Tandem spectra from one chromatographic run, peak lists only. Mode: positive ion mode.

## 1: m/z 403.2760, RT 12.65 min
mz = [82.0337, 85.1052, 127.1206, 159.0883, 162.1489, 163.0608, 175.0429, 203.0684, 215.1856, 217.1017, 231.1247, 233.1166, 243.2247, 267.1823, 274.0662, 275.1031, 277.1607, 315.2069, 322.2248, 325.3018, 362.3158, 363.2766, 363.3282, 385.2902, 385.3163, 386.2180, 390.8795, 403.2736]
intensity = [31, 31, 49, 31, 45, 78, 31, 27, 52, 48, 39, 52, 45, 28, 27, 39, 28, 42, 35, 54, 36, 41, 35, 39, 29, 58, 72, 100]

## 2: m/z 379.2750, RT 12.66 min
mz = [69.0714, 81.0700, 83.0877, 93.0710, 95.0861, 97.1012, 100.0775, 107.0852, 107.0914, 107.0975, 109.0993, 121.1011, 121.1112, 123.1170, 125.1313, 135.1171, 137.1334, 139.1137, 149.1294, 151.1479, 163.1469, 177.1634, 191.1894, 237.2187, 303.3080, 321.3142, 338.3415, 339.3616]
intensity = [12, 13, 20, 17, 25, 25, 10, 12, 14, 11, 14, 36, 9, 10, 10, 40, 12, 19, 25, 9, 11, 19, 12, 10, 21, 22, 100, 11]

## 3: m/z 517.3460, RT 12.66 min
mz = [100.1074, 161.1290, 197.0527, 219.0305, 234.1007, 286.8512, 292.1792, 301.0943, 303.1633, 347.1895, 364.1855, 375.2849, 377.1903, 387.3261, 395.3397, 401.2606, 405.2401, 410.7558, 419.3445, 427.1278, 436.2646, 445.2096, 476.3636, 486.6571, 500.3187, 500.4543, 512.5303, 517.3500]
intensity = [9, 9, 18, 8, 8, 8, 8, 8, 8, 7, 19, 8, 9, 9, 9, 8, 8, 9, 8, 8, 7, 14, 13, 13, 8, 7, 7, 100]

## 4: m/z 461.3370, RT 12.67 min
mz = [145.0569, 163.1489, 164.1120, 227.0966, 231.1269, 236.1106, 243.0015, 253.2493, 265.0963, 269.0422, 272.1311, 290.9948, 315.2518, 319.2288, 350.0420, 350.1651, 356.1573, 375.0220, 379.2150, 394.2028, 402.2666, 403.3577, 406.9871, 421.2542, 421.2802, 421.3139, 434.2423]
intensity = [7, 8, 7, 12, 8, 8, 21, 10, 7, 8, 9, 7, 7, 8, 7, 9, 10, 7, 12, 15, 8, 8, 7, 100, 15, 35, 18]

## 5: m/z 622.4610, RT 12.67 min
mz = [69.0703, 161.1273, 167.1084, 169.1612, 176.1393, 209.1171, 215.0485, 216.9228, 236.2003, 245.0318, 261.1944, 268.9669, 269.2003, 305.0657, 449.3278, 464.3345, 477.4120, 491.3073, 505.3897, 506.9626, 509.9141, 540.9625, 562.4549, 579.4922, 583.1447, 586.3710, 604.3558, 610.4884]
intensity = [12, 11, 11, 14, 15, 16, 14, 26, 14, 11, 18, 15, 24, 13, 12, 13, 12, 11, 12, 13, 15, 12, 22, 100, 12, 12, 13, 15]

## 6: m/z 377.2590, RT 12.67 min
mz = [93.0678, 105.0734, 111.1239, 117.0804, 121.1002, 135.0293, 147.1057, 149.0535, 153.1311, 162.0647, 163.0557, 167.0414, 167.0591, 172.1248, 177.0561, 177.0727, 192.0959, 192.1080, 231.2101, 265.2480, 296.1022, 327.3081, 332.3072, 336.1820, 338.3439, 344.3128, 360.2739, 377.2644]
intensity = [25, 19, 39, 39, 57, 22, 16, 100, 21, 16, 29, 15, 31, 17, 18, 25, 53, 17, 17, 16, 17, 31, 21, 21, 27, 16, 31, 16]

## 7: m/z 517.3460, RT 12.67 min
mz = [111.0022, 130.0634, 139.0069, 152.0772, 163.0360, 251.1633, 262.9199, 277.1728, 293.2496, 301.0035, 302.2042, 362.1877, 363.1807, 385.2826, 389.2759, 397.3233, 401.0515, 409.2040, 416.9711, 427.1529, 476.9868, 482.0544, 488.8852, 491.2347, 499.3426, 499.4695, 507.7203, 517.3440]
intensity = [14, 12, 14, 13, 20, 13, 12, 22, 37, 16, 31, 17, 26, 21, 28, 12, 15, 14, 30, 19, 33, 17, 24, 13, 13, 20, 15, 100]

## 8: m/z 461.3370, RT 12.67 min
mz = [80.9477, 120.0026, 129.0523, 179.0359, 180.9583, 181.0671, 194.9728, 223.0934, 234.0773, 239.1835, 247.0708, 248.0531, 265.1125, 273.1447, 289.2106, 295.2226, 303.1984, 317.3040, 379.7870, 398.3416, 419.2447, 420.2600, 421.2573, 421.2989, 423.3468, 443.0886, 444.0602, 445.3741]
intensity = [10, 12, 10, 9, 10, 10, 14, 10, 12, 24, 10, 10, 20, 9, 11, 20, 9, 9, 12, 14, 10, 10, 100, 13, 17, 10, 23, 9]

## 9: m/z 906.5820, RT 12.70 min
mz = [101.0979, 191.1256, 199.0852, 215.1710, 221.0354, 231.1539, 290.2023, 330.2277, 424.2392, 451.4478, 544.4794, 665.1604, 697.4205, 738.3749, 754.4750, 755.5564, 805.1957, 808.1483, 821.8931, 843.2652, 843.9850, 849.0463, 866.9631, 884.0513, 906.5809]
intensity = [1, 1, 1, 2, 1, 1, 1, 1, 1, 1, 1, 1, 2, 2, 1, 1, 1, 1, 1, 2, 1, 1, 1, 1, 100]

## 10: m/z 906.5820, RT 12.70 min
mz = [59.0194, 203.1795, 233.1625, 263.2053, 338.3490, 343.0250, 486.6520, 517.3029, 525.3799, 568.1952, 574.5361, 601.7059, 615.7153, 616.0263, 626.0559, 669.1376, 717.5265, 743.4561, 789.2433, 804.9080, 814.0182, 822.0409, 839.5631, 840.4007, 845.2999, 881.5749, 897.9302, 906.5801]
intensity = [1, 1, 1, 1, 1, 2, 1, 2, 1, 1, 3, 1, 1, 1, 2, 1, 1, 1, 1, 1, 2, 2, 1, 1, 2, 1, 1, 100]

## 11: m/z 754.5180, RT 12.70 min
mz = [157.1218, 171.1054, 175.1396, 201.8487, 214.1374, 252.1634, 255.1623, 377.2844, 387.2231, 418.2829, 429.2762, 544.3403, 563.3994, 625.4310, 647.5925, 665.0960, 679.4689, 679.5017, 681.4959, 701.2958, 706.8883, 708.3997, 715.4912, 719.4777, 727.5438, 737.4445, 750.9623, 754.5111]
intensity = [15, 20, 26, 18, 14, 12, 15, 17, 12, 14, 15, 11, 13, 16, 27, 22, 21, 45, 17, 18, 11, 13, 13, 13, 13, 14, 23, 100]

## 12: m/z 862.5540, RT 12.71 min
mz = [614.6966, 625.9248, 805.4589, 862.5564]
intensity = [1, 1, 1, 100]

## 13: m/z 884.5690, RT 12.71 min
mz = [445.2431, 455.5204, 493.2008, 556.2070, 590.9731, 602.8218, 608.9962, 614.8572, 625.3624, 724.6025, 734.7930, 742.7244, 765.5018, 767.3029, 819.2371, 839.6490, 841.3262, 843.4196, 855.6551, 884.5696]
intensity = [1, 1, 1, 1, 1, 1, 1, 1, 1, 1, 1, 1, 1, 1, 1, 1, 1, 1, 1, 100]

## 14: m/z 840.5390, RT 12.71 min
mz = [118.1028, 758.9576, 771.2108, 821.2040, 840.5401]
intensity = [1, 1, 1, 1, 100]

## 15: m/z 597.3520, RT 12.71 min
mz = [107.0832, 177.1096, 181.1405, 212.1402, 235.2051, 275.1865, 278.0664, 291.2046, 341.8545, 369.1397, 379.2231, 379.3142, 406.4307, 422.1166, 425.2264, 438.0341, 443.5049, 472.9356, 475.1513, 513.4160, 532.9525, 533.3340, 550.3862, 551.1976, 561.4901, 568.6866, 570.3257]
intensity = [50, 70, 37, 100, 28, 54, 28, 43, 36, 36, 28, 29, 49, 59, 45, 28, 33, 32, 64, 49, 30, 29, 86, 32, 62, 32, 30]

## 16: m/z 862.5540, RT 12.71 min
mz = [494.0126, 555.7623, 583.3848, 701.3453, 704.9711, 812.0939, 862.5533]
intensity = [1, 1, 1, 1, 1, 1, 100]

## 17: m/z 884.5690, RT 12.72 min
mz = [89.0620, 119.0810, 119.0948, 357.0595, 417.1452, 425.2366, 455.1154, 505.3516, 523.3169, 532.3443, 568.7086, 587.4795, 681.4551, 699.9619, 720.9886, 767.2858, 774.6266, 807.4186, 812.8294, 826.5027, 838.5895, 843.4608, 866.0618, 866.9813, 867.9241, 869.5986, 877.0270, 884.5659]
intensity = [1, 1, 1, 1, 1, 1, 1, 1, 1, 1, 1, 1, 1, 1, 1, 1, 1, 1, 1, 1, 1, 1, 1, 1, 1, 1, 1, 100]

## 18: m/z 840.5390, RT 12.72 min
mz = [660.9070, 840.5394]
intensity = [1, 100]

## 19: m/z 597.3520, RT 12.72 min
mz = [117.0876, 117.0985, 118.0873, 170.0121, 173.0172, 175.1443, 188.1462, 205.1060, 257.1334, 261.1150, 331.2173, 355.1848, 376.2011, 380.0789, 388.2232, 397.0413, 401.2809, 429.3992, 512.4037, 516.9776, 534.7538, 553.3714, 556.2197, 556.3073, 557.2560, 561.4402, 568.7091, 576.9736]
intensity = [27, 23, 29, 22, 26, 24, 31, 25, 48, 32, 23, 22, 26, 26, 23, 22, 23, 27, 22, 32, 35, 42, 38, 22, 26, 34, 100, 23]

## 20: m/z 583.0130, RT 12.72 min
mz = [101.0646, 133.0854, 152.1105, 177.1277, 227.1377, 239.2711, 249.1086, 252.2407, 253.1900, 253.2070, 313.2708, 320.2314, 392.6689, 401.2022, 402.2054, 411.2425, 484.3884, 487.9541, 538.5632, 539.4668, 540.2426, 547.4308, 566.4727, 579.0540]
intensity = [30, 42, 41, 28, 36, 30, 33, 30, 43, 52, 52, 33, 41, 34, 28, 30, 53, 30, 63, 37, 30, 34, 100, 49]

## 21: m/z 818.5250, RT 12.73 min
mz = [553.3549, 655.4086, 802.1749, 818.5281]
intensity = [1, 1, 1, 100]

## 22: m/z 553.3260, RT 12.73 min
mz = [124.0760, 150.0672, 167.0736, 198.1462, 255.2326, 264.1604, 264.2381, 327.2774, 374.2688, 380.0947, 380.2292, 418.9209, 430.2543, 451.3134, 454.2824, 465.9544, 469.3289, 471.0995, 486.2208, 513.3091, 516.5852, 526.5219, 535.3265, 535.4432]
intensity = [33, 23, 27, 23, 36, 30, 24, 27, 100, 29, 40, 23, 33, 23, 41, 35, 22, 24, 26, 24, 32, 23, 23, 25]

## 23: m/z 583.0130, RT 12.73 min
mz = [89.0661, 133.0796, 138.0978, 152.1110, 153.1171, 171.1316, 175.9614, 177.1106, 239.1774, 253.2063, 284.2847, 314.2878, 323.1546, 326.2503, 327.2335, 333.3593, 344.2387, 346.2811, 421.2437, 499.3538, 503.2218, 521.4434, 556.3403, 565.2376, 566.4736, 569.8522, 571.7095, 580.4567]
intensity = [56, 41, 78, 81, 53, 100, 37, 47, 46, 64, 42, 95, 39, 78, 51, 42, 39, 41, 59, 59, 41, 41, 68, 56, 64, 64, 53, 37]

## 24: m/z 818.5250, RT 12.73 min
mz = [818.5267]
intensity = [100]

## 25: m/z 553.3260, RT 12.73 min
mz = [83.0818, 93.0669, 121.0306, 133.0861, 133.0961, 167.0909, 211.1759, 269.0406, 299.0967, 327.2130, 348.0493, 351.2743, 385.1681, 411.3956, 444.9381, 448.7522, 472.9743, 494.1624, 498.6638, 512.2648, 512.3109, 513.4033, 518.4703]
intensity = [32, 36, 32, 36, 39, 47, 58, 32, 33, 53, 39, 32, 32, 70, 35, 33, 36, 32, 100, 30, 35, 45, 35]

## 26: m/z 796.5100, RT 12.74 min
mz = [796.5153, 796.5790]
intensity = [100, 1]

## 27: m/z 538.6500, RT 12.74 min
mz = [133.0882, 149.0170, 149.0234, 159.1190, 173.1378, 191.1066, 240.2481, 297.2827, 299.2844, 325.3452, 341.2196, 398.0359, 414.3315, 456.8461, 489.2198, 493.3313, 497.2697, 498.2908, 514.8193, 520.3798]
intensity = [53, 43, 52, 30, 39, 29, 33, 100, 32, 30, 42, 29, 47, 66, 29, 47, 92, 87, 38, 33]

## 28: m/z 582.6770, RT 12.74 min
mz = [59.0526, 100.1168, 138.0917, 152.1106, 171.1395, 174.1150, 179.0150, 234.2086, 238.1733, 253.2119, 309.1441, 327.2990, 328.2964, 347.2957, 383.2108, 391.2017, 401.2124, 412.0614, 433.1475, 441.3506, 456.1927, 480.5071, 538.3755, 538.6651, 543.1890, 548.8323, 561.8655, 565.5635]
intensity = [60, 90, 40, 49, 60, 43, 34, 100, 54, 37, 36, 37, 36, 54, 43, 55, 43, 33, 37, 39, 48, 43, 36, 42, 36, 87, 36, 55]

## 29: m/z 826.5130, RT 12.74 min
mz = [112.1229, 134.0966, 175.0577, 281.2617, 327.2031, 342.1267, 385.3530, 409.3353, 424.9330, 435.4013, 436.2341, 457.2340, 457.2946, 507.1576, 539.0027, 551.4052, 631.8600, 654.4488, 668.2319, 713.7982, 739.8204, 752.4836, 760.2653, 796.5059, 797.0161, 797.5346, 798.0424, 826.5163]
intensity = [1, 1, 1, 1, 2, 1, 1, 1, 1, 1, 1, 1, 1, 1, 1, 1, 1, 2, 1, 1, 1, 1, 1, 2, 7, 1, 1, 100]

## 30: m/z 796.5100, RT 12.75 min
mz = [796.5148, 796.5797]
intensity = [100, 1]

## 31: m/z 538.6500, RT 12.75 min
mz = [90.0660, 133.0784, 149.0285, 170.0088, 217.1713, 297.2896, 298.2775, 337.9055, 353.1950, 354.1370, 413.2936, 435.2467, 437.0099, 497.2803, 498.2771, 499.3732, 521.3856, 522.3516, 526.9461, 530.7203]
intensity = [17, 17, 100, 22, 17, 52, 26, 24, 23, 17, 23, 41, 30, 76, 72, 18, 19, 18, 20, 42]

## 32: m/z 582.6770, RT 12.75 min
mz = [133.0839, 138.0899, 152.1096, 180.9101, 183.1118, 189.1704, 217.0587, 233.1594, 255.1761, 275.2694, 298.2231, 313.2271, 313.2739, 323.1755, 330.2230, 363.0059, 395.3245, 429.1458, 446.1951, 495.2968, 497.0516, 499.3563, 537.2990, 537.3530, 554.3629, 555.3419, 555.3886, 573.9827]
intensity = [100, 79, 55, 74, 29, 31, 34, 49, 31, 29, 37, 44, 47, 44, 29, 84, 33, 50, 28, 34, 27, 28, 30, 29, 28, 45, 36, 33]

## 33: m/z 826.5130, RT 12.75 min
mz = [133.0821, 199.1281, 233.1813, 265.1631, 322.2439, 332.7245, 339.2251, 354.2313, 407.3328, 442.2879, 561.0822, 577.8613, 584.7284, 600.3040, 676.8247, 714.7142, 716.4589, 732.6229, 780.5632, 783.0476, 786.9509, 787.5319, 796.9742, 797.0245, 797.5070, 798.0135, 798.0466, 826.5135]
intensity = [2, 1, 1, 1, 1, 1, 1, 1, 2, 1, 1, 1, 1, 1, 1, 1, 1, 1, 1, 1, 1, 2, 2, 2, 2, 3, 2, 100]

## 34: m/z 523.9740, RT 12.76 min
mz = [71.0879, 89.0686, 129.0701, 133.0845, 144.9953, 145.0507, 214.9930, 266.9457, 285.1944, 286.2624, 298.0018, 316.8578, 365.0188, 427.2985, 432.3842, 447.4478, 461.3697, 467.3252, 483.3164, 484.3352, 486.7169, 488.3462, 497.3604]
intensity = [100, 73, 55, 61, 45, 73, 45, 50, 68, 55, 64, 50, 59, 86, 59, 52, 80, 82, 52, 61, 57, 55, 52]

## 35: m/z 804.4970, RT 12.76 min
mz = [89.0664, 113.0625, 133.0874, 221.1381, 306.9431, 341.3384, 356.2238, 405.0801, 413.2408, 413.2672, 414.2758, 415.2647, 415.3074, 505.4033, 513.2970, 519.2877, 535.3354, 575.4523, 646.4440, 649.2953, 709.3792, 756.6226, 758.4159, 774.5111, 774.9922, 775.4864, 777.0125, 804.5018]
intensity = [1, 1, 1, 1, 1, 1, 1, 1, 1, 6, 6, 1, 1, 1, 1, 1, 1, 1, 1, 1, 1, 1, 1, 1, 1, 1, 1, 100]

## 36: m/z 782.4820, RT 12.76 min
mz = [103.0800, 117.0960, 133.0854, 177.1159, 214.1358, 221.1383, 316.2032, 334.8783, 393.2947, 413.2614, 466.9244, 467.3294, 476.4149, 479.7045, 501.1013, 508.9543, 517.6707, 531.0837, 539.3062, 640.7985, 705.3974, 727.8269, 752.4889, 752.9791, 754.5008, 782.4872]
intensity = [1, 1, 1, 1, 1, 1, 1, 1, 2, 1, 1, 1, 1, 2, 1, 1, 1, 1, 1, 1, 1, 1, 1, 1, 1, 100]

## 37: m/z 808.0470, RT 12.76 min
mz = [64.9798, 166.0893, 191.0806, 223.0620, 249.1317, 254.1376, 283.2586, 338.9015, 358.2209, 358.7805, 374.2254, 380.2860, 421.2385, 431.2836, 486.3110, 531.3939, 588.6185, 605.2502, 626.5218, 682.9507, 732.8432, 766.0037, 768.0128, 774.5098, 775.0027, 775.5217, 781.5363, 808.0522]
intensity = [5, 14, 4, 5, 9, 4, 5, 5, 4, 8, 5, 8, 4, 12, 5, 4, 5, 7, 4, 5, 5, 10, 7, 100, 54, 16, 5, 80]

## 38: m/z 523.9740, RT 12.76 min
mz = [130.0529, 185.1041, 187.1609, 269.3069, 273.0997, 283.1819, 308.2123, 317.0361, 372.8992, 393.3765, 402.3393, 425.2553, 467.1807, 483.3308, 489.4103, 489.4249, 506.4112, 507.4280]
intensity = [43, 98, 94, 69, 49, 49, 92, 49, 57, 49, 47, 100, 47, 55, 55, 49, 45, 47]

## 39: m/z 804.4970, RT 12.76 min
mz = [413.2668, 414.2198, 414.2712, 415.2701, 705.4584, 774.4869, 775.0126, 775.5195, 804.5033]
intensity = [28, 1, 24, 2, 1, 1, 5, 3, 100]

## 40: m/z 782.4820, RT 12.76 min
mz = [133.0902, 177.1149, 265.1693, 309.1957, 393.2913, 393.3118, 413.2656, 413.2807, 487.2136, 505.4939, 646.0366, 730.9575, 733.4950, 735.3803, 741.9408, 752.4862, 753.4672, 753.4898, 782.4889]
intensity = [1, 1, 1, 1, 3, 5, 1, 1, 1, 1, 1, 1, 1, 1, 1, 1, 1, 1, 100]

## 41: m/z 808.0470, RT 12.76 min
mz = [166.0910, 188.0967, 232.1261, 261.1533, 307.1323, 362.2359, 402.2939, 404.1434, 541.0848, 586.1700, 589.2426, 595.4376, 609.6517, 613.4446, 614.1089, 698.4465, 704.1066, 738.4526, 765.4836, 768.3781, 774.4985, 774.9964, 775.0256, 775.5184, 776.0044, 799.9863, 800.5514, 808.0511]
intensity = [14, 5, 5, 6, 5, 15, 8, 12, 5, 5, 5, 5, 5, 5, 9, 5, 5, 5, 7, 5, 100, 54, 49, 19, 11, 5, 7, 34]

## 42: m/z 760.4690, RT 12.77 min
mz = [87.0484, 97.0674, 115.0862, 133.0878, 164.8669, 222.1299, 291.2107, 493.3387, 583.9031, 619.5749, 716.5732, 730.9832, 731.4947, 735.4424, 760.4748]
intensity = [1, 1, 1, 2, 1, 1, 1, 1, 1, 1, 1, 1, 2, 1, 100]

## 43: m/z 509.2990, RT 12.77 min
mz = [129.0771, 133.0847, 133.0971, 221.1497, 225.1838, 236.9705, 249.0224, 295.0340, 295.1971, 337.1612, 347.1011, 385.0557, 388.1875, 390.2198, 401.3137, 404.8290, 409.3025, 427.2758, 428.2144, 467.2162, 467.9584, 468.3568, 469.3429, 469.3575, 472.3778, 482.7059, 486.9007, 507.1802]
intensity = [27, 44, 28, 27, 28, 46, 24, 30, 29, 43, 38, 27, 25, 28, 29, 32, 25, 24, 25, 33, 32, 100, 27, 27, 24, 41, 28, 54]

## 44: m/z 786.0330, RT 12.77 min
mz = [144.0849, 159.0735, 184.0753, 188.1063, 207.0638, 389.8126, 393.2882, 394.2939, 395.3061, 396.3133, 397.2925, 409.3094, 413.2573, 558.9617, 614.4013, 624.5513, 636.4310, 668.4871, 727.4302, 743.9667, 745.4991, 752.4880, 752.9758, 753.0006, 753.0229, 753.4734, 769.2939, 786.0276]
intensity = [9, 8, 10, 10, 11, 7, 11, 16, 7, 7, 70, 13, 12, 7, 14, 8, 7, 17, 7, 8, 8, 100, 33, 41, 10, 12, 7, 38]

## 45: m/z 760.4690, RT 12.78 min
mz = [177.1143, 177.1230, 184.0703, 243.1558, 280.2026, 381.2348, 531.2772, 575.5030, 683.5126, 730.4614, 730.9769, 731.4906, 731.5066, 731.9966, 738.4667, 760.4741]
intensity = [1, 1, 1, 1, 1, 1, 1, 1, 1, 2, 1, 2, 1, 1, 1, 100]

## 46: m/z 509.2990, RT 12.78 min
mz = [87.0465, 89.0572, 133.0873, 166.0934, 177.1151, 182.1171, 211.0958, 228.1052, 251.1221, 265.1107, 289.2095, 322.0769, 367.8036, 379.2071, 391.1487, 393.2462, 411.1927, 419.0334, 428.2350, 466.3073, 467.3625, 468.3660, 469.3822, 490.2865, 494.1743, 500.3769]
intensity = [19, 15, 14, 16, 20, 16, 19, 13, 14, 14, 16, 18, 17, 15, 14, 16, 19, 30, 16, 15, 29, 100, 36, 22, 16, 18]

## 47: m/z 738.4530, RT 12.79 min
mz = [59.0510, 89.0582, 117.0895, 133.0883, 161.1174, 175.0962, 221.1396, 245.1861, 251.1555, 253.2877, 286.6826, 326.2433, 341.3505, 465.7173, 486.5157, 502.3804, 545.8718, 583.1327, 608.3994, 684.5814, 708.4577, 708.4870, 708.9495, 708.9907, 709.4685, 709.4990, 736.5115, 738.4598]
intensity = [1, 1, 1, 1, 1, 1, 1, 1, 1, 1, 1, 1, 1, 1, 1, 1, 1, 1, 1, 1, 2, 1, 1, 2, 1, 1, 1, 100]

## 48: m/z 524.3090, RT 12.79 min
mz = [158.9871, 168.0729, 173.1338, 226.1187, 251.2065, 258.9259, 260.9277, 263.1987, 268.0788, 273.0942, 327.1667, 349.3455, 356.1618, 391.2404, 407.0498, 414.3317, 463.7582, 483.3955, 487.4533]
intensity = [71, 71, 62, 100, 56, 71, 62, 56, 59, 88, 59, 53, 65, 53, 71, 59, 53, 53, 59]

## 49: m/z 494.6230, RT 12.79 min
mz = [80.0241, 119.9623, 129.1011, 259.1375, 259.9185, 283.1766, 283.9695, 379.2204, 383.1437, 413.2683, 413.3279, 414.3200, 415.3182, 417.3237, 453.3459, 454.3240, 455.3586, 459.3432, 466.8194, 470.8235, 477.3001]
intensity = [44, 50, 35, 46, 35, 35, 38, 35, 85, 71, 100, 38, 38, 60, 38, 48, 73, 48, 42, 77, 44]

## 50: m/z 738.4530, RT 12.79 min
mz = [80.0598, 87.0448, 113.0641, 117.0547, 117.0956, 133.0846, 133.0934, 155.1003, 177.1134, 282.1396, 286.8988, 353.2232, 421.0399, 578.9457, 599.5204, 621.4355, 666.4128, 708.4681, 708.9529, 708.9888, 709.4659, 709.9660, 724.4376, 728.4271, 738.4616]
intensity = [1, 1, 1, 1, 1, 1, 1, 1, 1, 1, 1, 1, 1, 1, 2, 1, 1, 2, 1, 3, 3, 1, 1, 1, 100]

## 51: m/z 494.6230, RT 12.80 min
mz = [81.0373, 113.0981, 215.0510, 228.0877, 269.8735, 323.0754, 323.0977, 333.2377, 364.2733, 367.4068, 374.3553, 388.9262, 408.2558, 412.2825, 413.2690, 413.3213, 414.2651, 414.3258, 414.3441, 415.3126, 441.3377, 453.0696, 455.3412, 459.4399, 476.3685]
intensity = [56, 44, 87, 38, 58, 85, 51, 45, 82, 62, 38, 42, 45, 49, 100, 36, 36, 49, 44, 49, 49, 45, 67, 40, 44]

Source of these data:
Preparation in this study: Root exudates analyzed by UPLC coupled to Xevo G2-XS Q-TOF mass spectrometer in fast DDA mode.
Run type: pooled QC
Title: CoverCrop RootExudates LCMS/MS DDA
Keywords: cover crops
